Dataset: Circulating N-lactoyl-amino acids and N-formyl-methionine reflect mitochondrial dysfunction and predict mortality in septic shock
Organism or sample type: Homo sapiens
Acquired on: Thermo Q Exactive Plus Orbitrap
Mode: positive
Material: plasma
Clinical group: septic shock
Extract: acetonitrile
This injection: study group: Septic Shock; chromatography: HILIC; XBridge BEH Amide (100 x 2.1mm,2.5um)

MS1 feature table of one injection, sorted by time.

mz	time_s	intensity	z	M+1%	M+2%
244.166	415	7.5e4	-	-	-
176.103	415	6.2e4	-	-	-
227.064	415	6.1e4	-	-	-
273.049	415	5.8e4	-	-	-
760.584	415	5.0e4	-	-	-
387.151	415	4.9e4	-	-	-
242.067	415	4.7e4	-	-	-
129.102	416	7.3e5	1	7	-
359.043	416	5.4e5	1	10	-
381.025	416	2.1e5	-	-	-
342.188	416	1.9e5	-	-	-
137.071	416	1.6e5	-	-	-
157.074	416	1.0e5	-	-	-
450.158	416	9.5e4	-	-	-
375.018	416	8.3e4	-	-	-
156.083	416	7.4e4	-	-	-
430.161	416	6.8e4	-	-	-
336.008	416	4.8e4	-	-	-
511.163	416	4.8e4	-	-	-
199.069	416	4.6e4	-	-	-
114.066	418	3.5e5	-	-	-
300.167	418	9.2e4	-	-	-
323.152	418	6.7e4	-	-	-
281.048	418	4.9e4	-	-	-
350.229	418	4.8e4	-	-	-
93.045	418	4.8e4	-	-	-
232.140	418	4.6e4	-	-	-
157.080	419	6.3e5	1	10	-
331.147	419	5.4e5	1	11	-
347.121	419	3.3e5	1	16	-
353.141	419	1.8e5	-	-	-
317.132	419	1.3e5	-	-	-
169.058	419	1.2e5	-	-	-
359.124	419	1.2e5	-	-	-
396.989	419	1.1e5	-	-	-
333.106	419	9.8e4	-	-	-
403.007	419	8.8e4	-	-	-
673.116	419	6.4e4	-	-	-
337.050	419	6.4e4	-	-	-
185.032	419	6.1e4	-	-	-
